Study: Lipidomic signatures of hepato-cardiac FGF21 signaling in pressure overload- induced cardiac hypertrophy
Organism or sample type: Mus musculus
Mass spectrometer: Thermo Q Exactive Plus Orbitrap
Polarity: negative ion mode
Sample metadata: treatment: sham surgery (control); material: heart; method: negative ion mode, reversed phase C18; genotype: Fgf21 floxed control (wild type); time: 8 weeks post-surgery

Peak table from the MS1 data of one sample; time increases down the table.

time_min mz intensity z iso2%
16.90 174.8279 6.4e4 - -
16.90 579.0651 6.2e4 - -
16.91 367.0042 7.3e4 - -
16.91 483.0459 6.8e4 - -
16.97 746.6147 1.2e5 - -
16.97 162.8873 6.9e4 - -
16.98 218.8771 9.6e4 - -
16.99 182.9865 7.2e4 - -
16.99 391.0025 6.2e4 - -
17.01 743.2810 7.6e4 - -
17.02 741.2834 9.7e4 - -
17.03 301.0120 7.0e4 - -
17.03 401.0428 6.1e4 - -
17.04 365.0049 6.4e4 - -
17.04 627.0295 6.4e4 - -
17.06 746.6134 1.3e5 - -
17.07 657.0572 7.3e4 - -
17.07 591.0284 6.7e4 - -
17.09 358.9958 6.4e4 - -
17.12 212.9974 8.0e4 - -
17.18 529.0308 9.0e4 - -
17.19 198.8636 7.4e4 - -
17.19 230.1031 6.2e4 - -
17.20 385.0314 6.8e4 - -
17.21 245.0042 6.9e4 - -
17.24 279.0065 6.3e4 - -
17.25 607.0599 6.3e4 - -
17.28 245.0041 7.9e4 - -
17.36 218.8774 1.0e5 - -
17.37 254.0058 7.7e4 - -
17.39 152.9957 6.4e4 - -
17.40 159.9776 6.2e4 - -
17.41 174.8277 7.1e4 - -
17.41 313.1759 6.5e4 - -
17.42 192.9885 1.1e5 - -
17.42 843.5937 8.9e4 - -
17.42 212.9972 8.6e4 - -
17.46 263.7725 6.3e4 - -
17.51 218.8773 1.0e5 - -
17.51 301.0120 6.3e4 - -
17.52 158.8918 2.5e5 - -
17.53 481.0131 6.2e4 - -
17.55 212.9973 6.9e4 - -
17.55 347.0138 6.4e4 - -
17.57 226.9944 1.1e5 - -
17.58 158.8919 2.4e5 - -
17.58 218.8772 7.3e4 - -
17.59 174.8276 6.8e4 - -
17.59 261.7753 6.2e4 - -
17.60 451.0027 6.5e4 - -
17.63 743.2808 8.3e4 - -
17.63 212.9973 7.0e4 - -
17.66 176.8584 2.8e5 - -
17.66 741.2833 1.1e5 - -
17.70 158.8919 2.3e5 - -
17.70 174.8274 6.4e4 - -
17.71 230.9878 6.8e4 - -
17.75 276.9916 6.7e4 - -
17.78 174.8279 6.5e4 - -
17.78 575.0531 6.4e4 - -
17.80 158.8919 2.0e5 - -
17.83 746.6154 1.4e5 - -
17.83 230.9881 6.4e4 - -
17.84 218.8773 9.3e4 - -
17.86 158.8919 2.2e5 - -
17.86 212.9973 6.5e4 - -
17.87 319.0027 7.6e4 - -
17.89 164.9958 6.2e4 - -
17.92 549.0379 6.1e4 - -
17.92 395.0354 6.1e4 - -
17.95 183.0089 6.4e4 - -
17.98 158.8919 2.0e5 - -
17.98 413.0261 7.8e4 - -
18.02 305.0232 8.8e4 - -
18.02 515.0519 6.4e4 - -
18.03 206.9879 6.7e4 - -
18.04 176.8584 2.9e5 - -
18.06 158.8918 1.7e5 - -
18.06 162.9976 9.8e4 - -
18.08 230.9882 7.4e4 - -
18.08 162.8379 6.9e4 - -
18.08 573.0572 6.2e4 - -
18.08 563.0335 6.1e4 - -
18.09 152.8854 9.6e4 - -
18.09 166.0498 6.1e4 - -
18.10 453.0185 7.6e4 - -
18.13 208.8485 1.6e5 - -
18.13 335.0141 6.5e4 - -
18.13 353.0048 6.3e4 - -
18.14 389.0061 7.4e4 - -
18.14 609.0387 7.4e4 - -
18.15 641.0452 6.6e4 - -
18.18 172.8309 7.0e4 - -
18.20 218.8772 6.9e4 - -
18.20 230.9882 6.4e4 - -
18.20 839.6199 6.4e4 - -
18.22 607.0408 6.5e4 - -
18.22 295.0014 6.3e4 - -
18.25 158.8919 2.0e5 - -
18.26 254.0058 8.1e4 - -
18.26 175.0866 6.5e4 - -
18.26 174.8277 6.4e4 - -
18.27 265.0107 7.0e4 - -
18.28 332.9985 7.7e4 - -
18.28 264.9909 7.3e4 - -
18.28 274.9961 6.1e4 - -
18.30 844.5965 6.2e4 - -
18.30 675.0476 6.1e4 - -
18.34 627.0292 6.7e4 - -
18.35 413.0058 6.2e4 - -
18.36 218.8773 6.4e4 - -
18.39 509.0444 7.4e4 - -
18.40 625.0503 7.5e4 - -
18.40 481.0131 6.5e4 - -
18.41 559.0413 7.7e4 - -
18.41 541.0509 6.5e4 - -
18.45 223.0194 6.7e4 - -
18.45 230.9877 6.1e4 - -
18.46 369.0362 8.4e4 - -
18.48 183.0086 6.2e4 - -
18.49 199.8499 7.4e4 - -
18.49 565.0491 6.7e4 - -
18.51 603.0479 6.7e4 - -
18.54 718.5753 6.4e4 - -
18.55 449.0069 6.6e4 - -
18.56 424.1784 1.3e5 - -
18.56 200.9973 1.1e5 - -
18.56 242.1761 7.4e4 - -
18.57 597.0559 6.1e4 - -
18.58 746.6143 1.5e5 - -
18.58 645.3276 7.5e4 - -
18.58 385.0115 6.2e4 - -
18.58 411.1661 6.2e4 - -
18.59 764.6078 1.1e5 - -
18.59 312.1676 1.0e5 - -
18.59 230.9881 7.7e4 - -
18.59 583.0399 6.8e4 - -
18.59 269.0022 6.6e4 - -
18.59 413.0062 6.4e4 - -
18.59 275.1406 6.3e4 - -
18.59 295.1377 6.2e4 - -
18.60 160.8409 6.9e4 - -
18.60 429.0372 6.9e4 - -
18.61 293.1798 2.5e5 - -
18.61 425.1104 8.7e4 - -
18.61 367.2319 8.3e4 - -
18.61 645.0577 6.1e4 - -
18.61 507.0285 6.1e4 - -
18.62 396.1467 1.9e5 - -
18.62 274.9960 6.3e4 - -
18.65 575.0531 6.6e4 - -
18.66 321.0183 8.6e4 - -
18.68 353.2162 1.1e5 - -
18.70 1044.8579 1.2e5 1 -
18.70 299.1491 1.1e5 - -
18.70 659.3431 9.5e4 - -
18.70 193.8147 7.1e4 - -
18.70 726.6465 6.9e4 - -
18.70 175.8878 6.7e4 - -
18.70 607.0596 6.3e4 - -
18.71 437.0234 8.6e4 - -
18.71 403.0217 6.8e4 - -
18.71 659.0360 6.5e4 - -
18.72 293.1798 2.9e5 - -
18.72 1025.7979 7.1e4 1 -
18.72 433.0486 6.1e4 - -
18.73 279.1638 2.9e5 1 -
18.73 742.6327 2.3e5 1 -
18.73 207.0114 2.2e5 - -
18.73 747.6094 1.5e5 - -
18.73 355.0203 1.5e5 - -
18.73 479.0340 8.3e4 - -
18.73 673.3588 8.2e4 - -
18.73 521.0442 7.2e4 - -
18.73 565.0123 6.5e4 - -
18.73 621.0385 6.4e4 - -
18.73 631.0417 6.1e4 - -
18.73 449.0238 6.1e4 - -
18.75 309.1748 2.7e5 1 -
18.75 176.8584 2.4e5 - -
18.75 337.2063 1.6e5 - -
18.75 382.1313 1.0e5 - -
18.75 173.1002 8.8e4 - -
18.75 483.0090 8.2e4 - -
18.75 561.0373 8.0e4 - -
18.75 577.0320 7.4e4 - -
18.75 367.0205 6.9e4 - -
18.75 491.0339 6.7e4 - -
18.75 571.0411 6.1e4 - -
18.75 563.0534 6.1e4 - -
18.76 611.0344 8.3e4 - -
18.76 581.0442 7.6e4 - -
18.76 313.1760 7.2e4 - -
18.77 425.2588 6.2e4 - -
18.78 297.1467 2.9e5 - -
18.78 410.1625 2.4e5 - -
18.78 313.1650 2.0e5 1 -
18.78 323.1692 8.1e4 - -
18.79 725.6423 1.5e5 - -
18.79 312.1676 9.9e4 - -
